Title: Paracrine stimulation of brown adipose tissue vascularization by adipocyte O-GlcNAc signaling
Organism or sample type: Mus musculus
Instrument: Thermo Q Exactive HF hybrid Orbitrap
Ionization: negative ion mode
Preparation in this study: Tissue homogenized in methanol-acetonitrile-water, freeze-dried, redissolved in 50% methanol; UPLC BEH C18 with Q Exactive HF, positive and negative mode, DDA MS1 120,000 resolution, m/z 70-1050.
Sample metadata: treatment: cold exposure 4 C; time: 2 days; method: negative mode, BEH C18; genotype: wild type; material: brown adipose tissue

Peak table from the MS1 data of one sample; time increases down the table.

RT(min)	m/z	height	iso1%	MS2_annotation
9.86	590.3463	1.1e6	30
9.86	325.2748	3.7e5	20
9.87	463.2829	6.5e6	22	C23H44O7P-
9.87	566.3468	3.8e6	25	LPC 18:1, C26H52NO7P [M+HCOO]-
9.87	502.2934	2.7e6	24	LPE 20:3, C25H46NO7P [M-H]-
9.89	540.3300	1.9e7	22
9.89	81.8096	2.0e6	-
9.89	315.2332	4.8e5	25
9.90	327.2328	2.0e8	24	C22H31O2-
9.90	283.2429	1.6e6	17	C21H31-
9.90	655.4739	1.5e6	47	C44H63O4-
9.90	526.2930	1.1e6	32	LPE 22:5, C27H46NO7P [M-H]-
9.90	460.2830	9.3e5	27
9.90	326.8322	5.5e5	-
9.90	363.2094	5.2e5	27
9.90	82.0605	5.1e5	-
9.90	327.6365	4.2e5	-
9.91	452.2782	1.4e7	19	LPE 16:0, C21H44NO7P [M-H]-
9.91	395.2202	1.9e6	22	C23H32NaO4-
9.91	81.8099	1.5e6	-
9.91	81.8105	4.6e5	-
9.92	389.2463	1.6e6	23
9.92	399.2751	1.4e6	24
9.92	520.2647	3.5e5	24
9.95	607.4726	6.7e5	-	C40H63O4-
9.95	439.2075	3.5e5	23
9.96	303.2327	1.9e8	22	C20H32O2 [M-H]-
9.96	371.2203	3.5e6	21
9.96	280.2346	1.7e6	-
9.96	75.8102	5.5e5	-
9.96	76.0604	4.4e5	-
9.96	302.8754	4.2e5	-
9.96	339.2090	3.9e5	22
9.97	566.3466	1.0e7	25	LPC 18:1, C26H52NO7P [M+HCOO]-
9.97	75.8095	1.5e6	-
9.97	339.2327	8.6e5	23
9.97	634.3348	5.0e5	41
9.98	299.2590	3.3e6	16	C18H35O3-
9.98	165.0194	2.3e6	8
9.98	389.2460	6.5e5	-
9.99	478.2937	7.5e7	22	LPE 18:1, C23H46NO7P [M-H]-
9.99	399.2749	2.0e6	21
9.99	546.2801	1.3e6	26
9.99	119.5754	7.7e5	-
9.99	633.5109	5.7e5	48
9.99	204.9731	3.8e5	-
10.00	279.2326	5.5e8	20
10.00	390.2681	5.1e6	19
10.00	325.2382	4.2e6	22
10.00	559.4732	2.4e6	43	C36H63O4-
10.00	278.9163	2.0e6	20
10.00	377.2727	1.8e6	-
10.00	279.5474	1.3e6	19
10.00	70.0603	1.3e6	-
10.00	347.2203	8.9e5	25
10.00	280.2270	7.4e5	-
10.00	277.9476	7.2e5	-
10.00	96.9601	6.7e5	-
10.00	280.5267	6.7e5	-
10.00	279.5520	5.6e5	-
10.00	280.2448	5.2e5	-
10.01	599.3204	3.6e7	26	LPI 18:0, C27H53O12P [M-H]-
10.01	325.1841	8.8e6	15
10.01	339.1998	7.5e6	16
10.01	311.1684	7.3e6	17	C17H27O3S-
10.01	297.1527	3.1e6	15	C16H25O3S-
10.01	219.9839	7.3e5	13
10.02	110.9758	9.0e5	-
10.02	353.2695	7.8e5	29
10.02	830.5936	7.0e5	61	PC 36:2, C44H84NO8P [M+HCOO]-
10.02	667.3081	6.6e5	33
10.02	265.1476	5.2e5	-
10.02	528.3087	5.0e5	22
10.03	112.9857	1.6e6	-
10.03	121.0296	1.1e6	-
10.04	524.2984	1.3e6	25	LPS 18:0, C24H48NO9P [M-H]-
10.04	511.3033	8.8e5	27
10.05	325.2748	1.8e6	21
10.06	165.0194	1.3e6	-
10.06	524.3347	3.4e5	31
10.07	329.2485	2.3e7	25	C22H33O2-
10.07	267.2328	2.7e6	16
10.07	397.2359	6.6e5	22
10.08	436.2833	1.1e7	21	C21H43NO6P-
10.08	504.2700	6.2e5	20
10.11	89.0244	6.4e5	-
10.15	305.2484	4.4e7	22	C20H33O2-
10.15	462.2989	6.0e6	22	C23H46NO6P [M-H]-
10.15	325.1842	2.7e6	16
10.15	311.1685	2.4e6	17	C17H27O3S-
10.15	112.9857	2.1e6	-	C2F3O2-
10.15	339.1999	2.1e6	17
10.15	373.2359	1.2e6	19	C21H34NaO4-
10.15	297.1529	1.0e6	16	C16H25O3S-
10.15	76.3135	4.4e5	-
10.16	293.1754	4.0e5	-
10.18	112.9857	2.8e6	-	C2F3O2-
10.18	391.2621	2.1e6	18
10.18	248.9603	4.4e5	4
10.19	255.2328	1.4e7	17
10.19	401.2909	2.4e6	22
10.19	165.0194	2.0e6	-	C8H5O4-
10.19	365.2465	1.2e6	18
10.19	323.2203	7.8e5	18
10.19	375.2751	6.3e5	20
10.19	667.5327	3.8e5	44
10.20	112.9857	2.6e6	-	C2F3O2-
10.20	293.2485	7.3e5	19
10.22	281.2484	5.2e6	-
10.22	373.2359	5.1e5	21	C21H34NaO4-
10.22	465.2983	3.6e5	23
10.23	355.2643	1.8e6	23
10.26	391.2620	1.3e6	20
10.27	165.0194	2.5e6	9	C8H5O4-
10.27	121.0295	1.2e6	-
10.27	70.3133	1.2e6	-
10.27	401.2907	1.0e6	24
10.28	325.1842	4.5e6	15
10.28	311.1685	4.3e6	16	C17H27O3S-
10.28	339.1998	3.3e6	18
10.28	297.1526	1.9e6	14	C16H25O3S-
10.28	219.9840	6.6e5	7
10.28	96.9601	5.1e5	-
10.28	265.1478	4.6e5	14
10.28	280.9273	3.5e5	-
10.29	281.2483	2.1e8	20
10.29	327.2539	2.8e6	20
10.29	70.3134	2.1e6	-
10.29	349.2359	2.0e6	21
10.29	563.5047	1.3e6	44
10.29	70.3140	6.3e5	-
10.29	70.5642	4.3e5	-
10.29	378.2765	3.6e5	11
10.30	568.3626	1.2e7	25	LPC 18:0, C26H54NO7P [M+HCOO]-
10.30	636.3504	8.7e5	30
10.31	331.2642	9.1e6	22
10.31	280.9299	4.0e5	32
10.32	480.3093	1.3e7	23
10.33	548.2958	5.3e5	25
10.37	112.9857	1.3e6	-	C2F3O2-
10.40	89.0244	6.2e5	-
10.42	165.0194	3.9e5	-
10.43	307.2641	4.1e6	20
10.43	112.9857	1.5e6	-	C2F3O2-
10.43	375.2516	3.7e5	20	C21H36NaO4-
10.46	357.2799	3.9e5	21
10.53	464.3144	6.6e5	23	C23H47NO6P-
10.55	295.2641	8.9e5	20
10.59	89.0244	6.4e5	-
10.69	459.3266	5.3e5	32
10.71	393.2778	7.3e5	20
10.73	283.2640	2.9e6	20
10.73	112.9857	2.0e6	-	C2F3O2-
10.73	248.9603	4.4e5	4
10.74	165.0194	5.9e5	-
10.83	309.2798	3.3e6	22
10.85	112.9857	1.6e6	-	C2F3O2-
10.98	89.0244	5.4e5	-
10.99	391.2886	7.3e5	17
11.01	112.9857	1.3e6	-	C2F3O2-
11.20	232.0436	3.4e5	-
11.31	89.0244	6.0e5	-
11.31	165.9791	3.5e5	7	C7H5NS2 [M-H]-
11.35	89.0244	5.7e5	-
11.35	232.0436	3.4e5	-
11.48	112.9857	1.4e6	-	C2F3O2-
11.51	112.9857	1.4e6	-	C2F3O2-
11.62	89.0244	5.7e5	-
11.73	112.9857	1.3e6	-	C2F3O2-
11.77	89.0244	5.4e5	-
11.81	89.0244	5.5e5	-
11.82	112.9857	1.3e6	-	C2F3O2-
11.87	89.0244	5.4e5	-
11.94	89.0244	5.5e5	-
11.99	112.9857	1.2e6	-
11.99	232.0436	3.5e5	13
12.11	112.9857	1.3e6	-	C2F3O2-
12.13	279.2328	7.3e5	-
12.15	89.0244	5.4e5	-
12.25	89.0244	5.4e5	-
12.29	89.0244	5.6e5	-
12.31	112.9857	1.2e6	-
12.36	232.0436	3.5e5	-
12.43	112.9857	1.2e6	-
12.43	232.0436	3.5e5	-
12.47	89.0244	5.9e5	-
12.49	112.9857	1.2e6	-
12.53	112.9857	1.1e6	-
12.54	802.5636	8.5e5	45
12.56	89.0244	6.0e5	-
12.59	112.9857	1.2e6	-
12.65	89.0244	6.0e5	-
12.71	89.0244	5.4e5	-
12.76	112.9857	1.3e6	-	C2F3O2-
12.81	112.9857	1.2e6	-	C2F3O2-
12.83	89.0244	5.7e5	-
12.83	146.9661	4.9e5	-
12.86	165.0194	2.3e6	9
12.86	96.9601	7.2e5	-
12.89	121.0295	1.0e6	-
12.94	146.9661	6.3e5	-
12.97	121.0295	6.9e5	-
12.99	121.0296	5.7e5	-
13.00	146.9661	5.6e5	-
13.01	89.0244	4.4e5	-
13.04	89.0244	4.6e5	-
13.17	89.0244	4.5e5	-
13.43	174.9561	3.4e5	-
13.48	89.0244	4.2e5	-
13.56	89.0244	4.3e5	-
13.56	75.0087	3.9e5	-
13.67	174.9561	4.7e5	-
13.69	89.0244	3.9e5	-
13.73	89.0244	4.1e5	-
13.77	89.0244	4.2e5	-
14.00	89.0244	4.2e5	-
14.01	89.0244	4.0e5	-
14.07	89.0244	4.0e5	-
14.09	89.0244	4.2e5	-
14.21	89.0244	4.1e5	-
14.38	89.0244	4.2e5	-
14.44	89.0244	3.9e5	-
14.46	89.0244	4.2e5	-
14.58	89.0244	3.7e5	-
14.65	89.0244	4.1e5	-
14.73	75.0087	3.4e5	-
14.74	89.0244	4.2e5	-
14.76	89.0244	4.2e5	-
14.92	89.0244	4.2e5	-
